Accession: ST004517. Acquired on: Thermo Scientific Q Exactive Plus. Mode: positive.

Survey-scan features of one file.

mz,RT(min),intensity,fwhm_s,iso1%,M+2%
629.5983,11.17,1.9e6,3,-,-
629.1970,11.17,1.4e6,3,-,-
629.7992,11.17,1.3e6,3,-,-
527.5039,11.17,1.3e6,3,48,-
527.3364,11.17,8.9e5,2,79,-
615.7764,11.17,8.7e5,3,-,-
614.3831,11.17,8.1e5,4,-,-
625.9928,11.17,7.9e5,3,-,-
605.9790,11.17,7.9e5,4,-,-
605.5775,11.17,7.7e5,5,-,-
615.9774,11.17,7.7e5,3,-,-
622.5871,11.17,7.6e5,3,-,-
626.1935,11.17,7.4e5,3,-,-
619.1819,11.17,7.0e5,3,-,-
619.3825,11.17,6.7e5,3,-,-
612.3704,11.17,6.2e5,2,-,-
615.5750,11.17,6.1e5,3,-,-
591.1198,11.17,6.1e5,4,-,-
590.8691,11.17,6.0e5,4,91,-
625.7917,11.17,5.6e5,2,-,-
612.7732,11.17,5.1e5,4,-,-
524.6662,11.17,4.8e5,3,-,-
524.8338,11.17,4.7e5,3,-,-
622.7872,11.17,4.6e5,6,-,-
618.9799,11.17,4.6e5,3,-,-
622.3856,11.17,4.5e5,5,-,-
606.1804,11.17,4.3e5,3,-,-
557.6639,11.18,3.5e6,4,83,-
498.9623,11.18,1.7e6,4,82,-
638.2027,11.18,1.5e6,4,-,-
535.0087,11.18,1.4e6,3,-,-
546.3127,11.18,1.4e6,3,71,-
534.8415,11.18,1.4e6,5,-,-
638.4032,11.18,1.3e6,4,-,-
551.9881,11.18,1.2e6,4,94,-
638.0020,11.18,9.9e5,2,-,-
614.5833,11.18,9.2e5,4,-,-
540.6371,11.18,8.8e5,4,90,-
638.6042,11.18,7.8e5,3,-,-
487.6114,11.18,7.6e5,4,77,-
634.7977,11.18,7.2e5,3,-,-
614.7841,11.18,7.2e5,4,-,-
623.1879,11.18,7.0e5,4,-,-
493.2870,11.18,6.5e5,4,82,-
601.8752,11.18,6.4e5,3,109,-
624.5816,11.18,6.4e5,3,-,-
624.7825,11.18,6.3e5,3,-,-
602.1264,11.18,6.0e5,4,-,-
631.3918,11.18,5.9e5,4,-,-
621.3762,11.18,5.7e5,2,-,-
118.0650,11.18,5.6e5,8,-,-
827.4784,11.18,5.2e5,4,89,-
634.9987,11.18,5.1e5,3,-,-
621.1746,11.18,5.0e5,3,-,-
517.8148,11.18,4.8e5,3,-,-
631.5932,11.18,4.5e5,3,59,-
474.2719,11.18,4.4e5,6,71,-
542.1789,11.20,1.8e6,4,50,-
647.0080,11.20,1.4e6,2,-,-
542.0119,11.20,1.1e6,4,143,-
647.2089,11.20,1.1e6,3,-,-
623.3885,11.20,9.1e5,3,-,-
646.8073,11.20,8.3e5,4,-,-
623.5893,11.20,7.6e5,3,-,-
530.8273,11.20,5.6e5,4,-,-
643.6024,11.20,5.2e5,3,-,-
533.3082,11.20,5.1e5,6,-,-
636.7916,11.20,5.0e5,4,-,-
640.1976,11.20,4.4e5,3,-,-
267.1591,11.20,4.4e5,4,-,-
549.5166,11.21,1.8e6,4,-,-
549.3495,11.21,1.1e6,2,147,-
632.1936,11.21,8.1e5,3,-,-
633.3864,11.21,6.1e5,3,-,-
613.1330,11.21,6.1e5,3,-,-
612.8823,11.21,5.6e5,2,-,-
643.8029,11.21,5.5e5,4,-,-
488.9468,11.21,5.3e5,5,61,-
632.3952,11.21,5.0e5,3,-,-
546.8461,11.21,4.9e5,4,-,-
631.9931,11.21,4.6e5,3,-,-
496.6112,11.21,4.5e5,4,-,-
572.3390,11.22,3.2e6,4,82,-
513.6374,11.22,1.8e6,5,70,-
566.6639,11.22,1.4e6,3,72,-
560.9882,11.22,1.2e6,4,81,-
655.8133,11.22,1.2e6,3,-,-
555.3120,11.22,1.1e6,4,82,-
656.0144,11.22,8.8e5,4,-,-
539.9950,11.22,7.6e5,3,-,-
507.9625,11.22,7.3e5,5,72,-
502.2867,11.22,6.9e5,5,91,-
624.1395,11.22,6.7e5,3,-,-
640.9987,11.22,6.6e5,3,-,-
642.1912,11.22,6.5e5,3,-,-
640.7985,11.22,6.1e5,3,-,-
535.3273,11.22,6.1e5,3,-,-
641.1996,11.22,5.8e5,3,-,-
542.8324,11.22,5.6e5,3,-,-
664.4185,11.22,4.7e5,3,-,-
